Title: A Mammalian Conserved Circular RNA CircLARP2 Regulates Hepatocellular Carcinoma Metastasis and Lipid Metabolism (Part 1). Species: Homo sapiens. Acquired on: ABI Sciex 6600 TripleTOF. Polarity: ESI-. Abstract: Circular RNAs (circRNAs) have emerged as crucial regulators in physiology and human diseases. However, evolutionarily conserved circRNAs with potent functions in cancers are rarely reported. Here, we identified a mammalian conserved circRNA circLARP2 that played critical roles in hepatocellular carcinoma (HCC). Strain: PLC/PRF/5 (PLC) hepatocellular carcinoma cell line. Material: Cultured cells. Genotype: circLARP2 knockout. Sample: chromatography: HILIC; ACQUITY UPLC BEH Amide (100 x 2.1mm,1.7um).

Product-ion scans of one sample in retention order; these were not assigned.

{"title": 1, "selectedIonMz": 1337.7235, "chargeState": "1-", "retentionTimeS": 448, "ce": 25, "mz_array": [100.979,112.985,213.806,301.903,510.885,880.361,1134.381,1245.700], "intensity_array": [0.41,0.51,1.00,0.55,0.40,0.36,0.37,0.40]}

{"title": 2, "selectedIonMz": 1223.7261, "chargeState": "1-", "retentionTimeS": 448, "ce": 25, "mz_array": [89.023,100.040,101.024,112.025,113.024,119.034,143.035,161.045,170.005,179.056,220.082,221.063,301.903,691.984,696.544,1223.731], "intensity_array": [0.33,0.34,0.53,0.15,1.00,0.31,0.32,0.95,0.18,0.18,0.28,0.17,0.28,0.18,0.20,0.59]}

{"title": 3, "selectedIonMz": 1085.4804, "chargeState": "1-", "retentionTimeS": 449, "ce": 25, "mz_array": [85.947,112.985,116.854,262.328,304.938,638.152,815.348,881.531,966.738], "intensity_array": [0.19,0.26,0.23,0.19,0.24,0.22,0.27,1.00,0.20]}

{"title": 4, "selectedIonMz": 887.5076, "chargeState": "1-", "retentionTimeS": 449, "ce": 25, "mz_array": [83.945,90.016,105.016,113.983,147.002,165.103,281.249,281.282,283.244,327.233,819.518,823.015], "intensity_array": [0.05,0.05,0.06,0.05,0.06,0.06,1.00,0.09,0.24,0.50,0.46,0.06]}

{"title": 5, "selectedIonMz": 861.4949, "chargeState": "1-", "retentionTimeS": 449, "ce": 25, "mz_array": [131.097,152.996,255.235,283.243,301.953,327.234,381.055,530.931,793.508], "intensity_array": [0.12,0.21,1.00,0.18,0.27,0.38,0.14,0.13,0.58]}

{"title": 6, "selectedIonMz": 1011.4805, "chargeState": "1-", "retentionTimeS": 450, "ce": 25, "mz_array": [99.873,112.985,215.853,253.051,310.949,399.003,417.014], "intensity_array": [0.35,0.40,0.45,0.33,0.34,0.40,1.00]}

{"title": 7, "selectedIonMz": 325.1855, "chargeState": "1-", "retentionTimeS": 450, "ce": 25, "mz_array": [119.023,127.135,144.903,146.961,174.956,189.008,190.981,305.371,325.184], "intensity_array": [0.03,0.03,0.04,0.07,0.04,0.29,0.04,0.04,1.00]}

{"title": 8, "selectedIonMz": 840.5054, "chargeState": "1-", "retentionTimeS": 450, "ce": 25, "mz_array": [84.949,112.985,277.908,322.210,575.608,649.138,773.336], "intensity_array": [0.17,1.00,0.18,0.17,0.22,0.18,0.20]}

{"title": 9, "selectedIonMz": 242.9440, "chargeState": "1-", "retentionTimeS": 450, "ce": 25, "mz_array": [146.961,174.956], "intensity_array": [0.27,1.00]}

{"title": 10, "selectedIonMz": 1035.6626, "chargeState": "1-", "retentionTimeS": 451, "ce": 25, "mz_array": [89.024,100.039,101.024,112.985,113.024,119.034,131.035,143.034,161.045,179.056,202.074,262.096,379.946,419.328,489.754,508.479,832.579,1035.662], "intensity_array": [0.40,0.17,0.58,0.25,0.33,0.23,0.12,0.22,0.30,0.30,0.23,0.28,0.13,0.14,0.14,0.25,0.41,1.00]}

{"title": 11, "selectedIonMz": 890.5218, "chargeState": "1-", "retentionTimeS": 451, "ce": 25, "mz_array": [112.985,150.978,321.806,494.663,726.850,766.282,822.526], "intensity_array": [1.00,0.09,0.11,0.12,0.13,0.12,0.13]}

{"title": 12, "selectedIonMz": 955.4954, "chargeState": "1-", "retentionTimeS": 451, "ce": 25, "mz_array": [112.985,129.975,271.116,281.249,327.233,819.520,911.729], "intensity_array": [0.19,0.13,0.12,1.00,0.41,0.52,0.13]}

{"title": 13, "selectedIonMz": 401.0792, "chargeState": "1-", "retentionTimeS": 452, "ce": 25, "mz_array": [92.087,112.985,113.883,129.975,170.104,180.973,264.941,313.099,331.109,357.091], "intensity_array": [0.11,1.00,0.10,0.15,0.12,0.14,0.19,0.18,0.66,0.50]}

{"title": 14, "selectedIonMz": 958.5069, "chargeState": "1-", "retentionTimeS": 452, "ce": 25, "mz_array": [82.438,84.709,85.916,112.985,131.243,574.849], "intensity_array": [0.17,0.15,0.14,1.00,0.16,0.17]}

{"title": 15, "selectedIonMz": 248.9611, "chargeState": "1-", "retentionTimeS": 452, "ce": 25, "mz_array": [112.985,180.912], "intensity_array": [1.00,0.09]}

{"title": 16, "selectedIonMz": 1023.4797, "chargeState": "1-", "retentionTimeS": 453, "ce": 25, "mz_array": [112.985,261.881,281.250,327.234,452.162,616.174,819.521,1005.343], "intensity_array": [0.32,0.21,1.00,0.49,0.23,0.25,0.99,0.22]}

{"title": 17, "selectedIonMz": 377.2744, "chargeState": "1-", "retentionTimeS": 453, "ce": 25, "mz_array": [101.500,102.803,104.953,180.975,185.353,210.360,365.570], "intensity_array": [0.30,0.34,1.00,0.33,0.34,0.35,0.37]}

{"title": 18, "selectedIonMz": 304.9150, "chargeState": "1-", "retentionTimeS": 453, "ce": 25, "mz_array": [146.961,174.956], "intensity_array": [0.15,1.00]}

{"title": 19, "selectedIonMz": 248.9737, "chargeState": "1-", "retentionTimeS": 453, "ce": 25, "mz_array": [112.985,180.912,248.974], "intensity_array": [0.95,0.07,1.00]}

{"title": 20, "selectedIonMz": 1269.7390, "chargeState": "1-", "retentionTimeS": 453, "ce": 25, "mz_array": [91.112,92.118,112.985,113.024,183.176,338.156], "intensity_array": [0.56,0.53,0.58,1.00,0.55,0.72]}

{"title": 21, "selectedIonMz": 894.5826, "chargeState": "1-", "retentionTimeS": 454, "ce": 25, "mz_array": [80.000,108.036,241.738,301.898,373.343,419.087,425.118,425.183,546.674,848.583], "intensity_array": [0.49,0.43,0.53,0.43,0.43,0.44,0.43,0.45,0.48,1.00]}

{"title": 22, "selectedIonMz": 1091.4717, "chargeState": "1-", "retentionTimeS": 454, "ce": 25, "mz_array": [81.947,112.985,281.247,419.807,484.009,819.526,1071.418], "intensity_array": [0.35,0.55,0.47,0.35,0.33,1.00,0.61]}

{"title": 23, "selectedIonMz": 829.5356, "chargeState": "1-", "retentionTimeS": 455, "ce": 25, "mz_array": [83.866,112.985,301.955,368.048,472.311,631.704,666.806,701.528,763.650], "intensity_array": [0.04,1.00,0.07,0.05,0.06,0.06,0.06,0.07,0.05]}

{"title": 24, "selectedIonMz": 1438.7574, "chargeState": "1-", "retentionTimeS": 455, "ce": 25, "mz_array": [78.980,87.008,190.048,290.090,301.942,306.082,310.894,585.709,759.905,1370.776], "intensity_array": [0.39,0.68,0.40,1.00,0.48,0.50,0.37,0.45,0.41,0.58]}

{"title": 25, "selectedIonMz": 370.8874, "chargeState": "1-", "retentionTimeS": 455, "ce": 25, "mz_array": [85.448,166.630,166.924,174.956,361.144], "intensity_array": [0.27,0.30,1.00,0.58,0.30]}

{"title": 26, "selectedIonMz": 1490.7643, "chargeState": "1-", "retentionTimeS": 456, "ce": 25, "mz_array": [87.008,88.962,89.024,101.024,112.040,112.985,113.024,119.034,142.050,290.089,312.070,334.301,486.142,1063.687,1354.793], "intensity_array": [0.64,0.08,0.08,0.17,0.09,0.07,0.12,0.09,0.08,1.00,0.15,0.09,0.08,0.17,0.41]}

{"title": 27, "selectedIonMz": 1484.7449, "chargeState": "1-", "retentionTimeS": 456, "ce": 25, "mz_array": [75.967,87.009,110.077,244.119,269.077,277.138,460.948], "intensity_array": [0.90,0.92,0.84,1.00,0.84,0.84,0.93]}

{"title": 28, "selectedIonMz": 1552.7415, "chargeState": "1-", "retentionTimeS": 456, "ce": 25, "mz_array": [92.401,110.589,162.741,216.062,276.653,321.545,638.661,720.361,1418.179], "intensity_array": [0.64,0.63,0.77,1.00,0.73,0.76,0.70,0.76,0.72]}

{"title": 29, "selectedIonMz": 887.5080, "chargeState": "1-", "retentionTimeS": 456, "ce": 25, "mz_array": [152.995,281.249,283.243,327.235,819.521], "intensity_array": [0.06,1.00,0.11,0.24,0.40]}

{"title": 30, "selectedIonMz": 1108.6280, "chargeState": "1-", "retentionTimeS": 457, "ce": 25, "mz_array": [112.985,127.025,208.936,253.240,301.945,410.774,453.115,481.960,994.633], "intensity_array": [1.00,0.19,0.23,0.22,0.37,0.27,0.29,0.26,0.49]}

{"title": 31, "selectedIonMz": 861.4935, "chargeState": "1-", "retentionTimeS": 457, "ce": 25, "mz_array": [78.881,83.039,255.233,283.242,327.236,415.091,444.440,505.688,522.054,793.504], "intensity_array": [0.17,0.20,0.79,0.19,0.36,0.22,0.20,0.18,0.20,1.00]}

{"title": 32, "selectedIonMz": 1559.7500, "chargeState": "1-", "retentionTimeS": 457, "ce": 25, "mz_array": [87.008,99.474,217.342,290.088,291.095,312.069,359.659,665.285,950.891], "intensity_array": [0.67,0.42,0.42,1.00,0.49,0.60,0.51,0.49,0.49]}

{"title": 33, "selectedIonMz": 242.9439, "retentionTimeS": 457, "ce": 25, "mz_array": [146.961,174.956], "intensity_array": [0.28,1.00]}

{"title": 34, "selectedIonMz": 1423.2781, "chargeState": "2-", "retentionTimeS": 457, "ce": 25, "mz_array": [83.013,87.008,89.024,100.040,101.024,113.024,119.035,126.056,142.050,168.028,202.072,262.095,290.089,291.092,312.071,860.614,1063.699,1064.691,1354.789,1355.794,1376.766,1377.766], "intensity_array": [0.05,0.46,0.05,0.06,0.09,0.10,0.04,0.04,0.05,0.05,0.05,0.04,0.87,0.06,0.29,0.06,0.20,0.13,0.95,1.00,0.16,0.24]}

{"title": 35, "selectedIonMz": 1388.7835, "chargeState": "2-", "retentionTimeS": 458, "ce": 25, "mz_array": [87.008,95.586,101.023,111.506,125.534,234.796,243.462,280.717,290.089,467.537,586.378,1354.784,1355.791,1356.818,1458.091], "intensity_array": [0.35,0.14,0.13,0.11,0.12,0.12,0.11,0.12,0.67,0.12,0.13,1.00,0.76,0.17,0.13]}

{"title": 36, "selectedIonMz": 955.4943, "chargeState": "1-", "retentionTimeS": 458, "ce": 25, "mz_array": [102.956,129.975,152.995,215.260,281.249,327.234,810.784,819.522], "intensity_array": [0.11,0.10,0.14,0.23,1.00,0.38,0.12,0.75]}

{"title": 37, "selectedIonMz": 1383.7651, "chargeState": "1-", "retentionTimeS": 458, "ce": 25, "mz_array": [87.008,151.987,301.903,375.159,620.207], "intensity_array": [0.60,0.46,1.00,0.48,0.52]}

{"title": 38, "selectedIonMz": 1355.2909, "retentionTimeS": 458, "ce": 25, "mz_array": [83.013,87.008,89.024,100.040,101.024,112.040,113.024,119.034,126.056,138.055,142.050,143.035,161.045,170.046,202.072,262.094,290.089,291.092,1063.693,1064.694], "intensity_array": [0.06,0.59,0.09,0.11,0.15,0.05,0.11,0.08,0.07,0.04,0.09,0.08,0.04,0.04,0.05,0.05,1.00,0.11,0.06,0.05]}

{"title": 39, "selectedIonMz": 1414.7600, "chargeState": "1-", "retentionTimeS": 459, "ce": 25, "mz_array": [87.008,290.089,1035.349,1042.037], "intensity_array": [0.88,1.00,0.48,0.40]}

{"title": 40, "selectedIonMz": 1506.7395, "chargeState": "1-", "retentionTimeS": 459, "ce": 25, "mz_array": [81.977,87.008,97.810,189.578,234.237,290.089,301.897,337.807,402.410,450.239,484.503,696.674,714.619,762.157,936.645,1354.754], "intensity_array": [0.40,0.60,0.47,0.44,0.51,1.00,0.64,0.46,0.43,0.52,0.44,0.58,0.46,0.58,0.52,0.59]}

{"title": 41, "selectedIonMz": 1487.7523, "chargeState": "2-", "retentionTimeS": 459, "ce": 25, "mz_array": [82.719,105.909,112.985,151.698,232.563,301.952,358.261,540.531,917.495,937.691,1032.259,1040.088,1185.976,1494.990,1575.735], "intensity_array": [0.43,0.41,0.53,0.51,0.46,1.00,0.43,0.48,0.48,0.51,0.51,0.50,0.49,0.48,0.54]}

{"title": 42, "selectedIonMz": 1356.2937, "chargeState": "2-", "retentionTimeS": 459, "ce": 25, "mz_array": [83.013,87.008,89.024,100.040,101.024,112.040,113.024,119.034,126.055,138.055,142.050,143.035,202.074,290.089,291.093,861.615,1064.700,1065.699], "intensity_array": [0.04,0.51,0.08,0.09,0.11,0.04,0.08,0.06,0.06,0.04,0.09,0.08,0.06,1.00,0.26,0.06,0.14,0.10]}

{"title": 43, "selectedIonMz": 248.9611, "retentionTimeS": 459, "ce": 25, "mz_array": [112.985,180.912], "intensity_array": [1.00,0.06]}

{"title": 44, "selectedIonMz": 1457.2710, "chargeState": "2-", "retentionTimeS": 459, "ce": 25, "mz_array": [81.350,87.008,91.070,127.164,128.543,166.615,192.041,198.035,198.588,234.655,247.432,267.481,267.516,290.089,301.893,1005.178,1123.874,1270.859,1354.789,1490.033], "intensity_array": [0.52,0.64,0.58,0.53,0.46,0.50,0.67,0.58,0.51,0.54,0.54,0.59,0.46,1.00,0.70,0.57,0.62,0.69,0.78,0.62]}

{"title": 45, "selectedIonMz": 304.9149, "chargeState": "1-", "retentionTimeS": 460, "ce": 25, "mz_array": [146.961,174.956,304.914], "intensity_array": [0.17,1.00,0.04]}

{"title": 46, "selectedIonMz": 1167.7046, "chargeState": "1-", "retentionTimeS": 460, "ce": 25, "mz_array": [75.008,87.008,89.023,101.024,146.031,154.050,158.045,218.068,225.988,238.160,306.084,1167.712], "intensity_array": [0.07,0.45,0.07,0.06,0.07,0.08,0.24,0.09,0.06,0.06,1.00,0.50]}

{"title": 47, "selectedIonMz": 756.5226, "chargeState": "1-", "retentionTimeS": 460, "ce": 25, "mz_array": [152.996,155.032,210.751,255.234,303.234,410.266,410.763,461.552,669.460,696.499], "intensity_array": [0.27,0.17,0.17,0.22,1.00,0.20,0.19,0.17,0.31,0.48]}

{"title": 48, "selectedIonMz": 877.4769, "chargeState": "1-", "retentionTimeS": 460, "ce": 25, "mz_array": [112.985,173.135,281.249,296.674,306.113,327.236,328.995,565.788,629.156,819.523], "intensity_array": [0.21,0.17,1.00,0.14,0.13,0.36,0.16,0.16,0.18,0.54]}

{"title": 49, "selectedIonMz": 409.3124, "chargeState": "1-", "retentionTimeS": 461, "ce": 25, "mz_array": [409.313], "intensity_array": [1.00]}

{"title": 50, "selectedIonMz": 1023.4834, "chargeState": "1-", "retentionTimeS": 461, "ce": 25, "mz_array": [97.080,112.985,186.820,281.249,327.235,697.202,819.528], "intensity_array": [0.17,0.24,0.20,0.83,0.55,0.20,1.00]}

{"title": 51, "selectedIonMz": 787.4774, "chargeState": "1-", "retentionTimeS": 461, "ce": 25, "mz_array": [112.985,227.202,253.220,255.235,281.250,347.357,498.786,719.495], "intensity_array": [0.67,0.64,0.33,0.30,0.68,0.22,0.25,1.00]}

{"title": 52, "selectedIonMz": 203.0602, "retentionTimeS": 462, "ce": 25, "mz_array": [114.938,118.965,156.999,161.013,203.060], "intensity_array": [0.08,0.08,0.06,1.00,0.23]}

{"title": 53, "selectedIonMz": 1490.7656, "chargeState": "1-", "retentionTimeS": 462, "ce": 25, "mz_array": [87.008,101.024,283.853,290.089,322.788,359.141,653.920,1125.535,1244.254,1354.783], "intensity_array": [0.45,0.22,0.20,1.00,0.22,0.21,0.23,0.22,0.22,0.45]}

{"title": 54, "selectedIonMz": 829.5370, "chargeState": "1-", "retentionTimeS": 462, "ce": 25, "mz_array": [112.985,214.226,368.841,403.380,822.649], "intensity_array": [1.00,0.15,0.17,0.14,0.16]}

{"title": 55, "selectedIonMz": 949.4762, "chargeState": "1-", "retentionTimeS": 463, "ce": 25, "mz_array": [83.971,253.221,281.249,301.949,310.987,328.997,547.240,593.230,745.518,881.522], "intensity_array": [0.12,0.15,0.19,0.23,0.31,1.00,0.14,0.21,0.30,0.30]}

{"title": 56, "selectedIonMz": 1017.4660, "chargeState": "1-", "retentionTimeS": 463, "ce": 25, "mz_array": [209.236,236.949,241.742,253.218,304.937,328.998,621.219], "intensity_array": [0.70,1.00,0.78,0.72,0.97,0.87,0.92]}

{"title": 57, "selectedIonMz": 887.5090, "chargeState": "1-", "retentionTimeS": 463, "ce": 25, "mz_array": [152.995,281.250,283.244,327.234,419.988,537.267,819.522], "intensity_array": [0.08,1.00,0.28,0.66,0.04,0.04,0.90]}

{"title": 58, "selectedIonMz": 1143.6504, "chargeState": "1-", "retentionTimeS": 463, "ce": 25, "mz_array": [89.958,96.959,102.864,262.916,862.386,940.571,1143.651], "intensity_array": [0.01,0.02,0.01,0.02,0.02,0.02,1.00]}

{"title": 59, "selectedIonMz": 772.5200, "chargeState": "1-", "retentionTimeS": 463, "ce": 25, "mz_array": [87.931,96.959,98.078,107.134,227.202,251.202,253.218,277.219,281.250,301.904,570.215,575.139,712.488], "intensity_array": [0.09,0.09,0.10,0.09,0.42,0.85,0.97,1.00,0.16,0.11,0.09,0.11,0.63]}

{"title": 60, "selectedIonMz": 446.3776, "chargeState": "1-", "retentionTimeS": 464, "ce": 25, "mz_array": [174.956,224.995,242.944,255.750,291.767,446.378], "intensity_array": [0.22,0.02,0.12,0.02,0.02,1.00]}
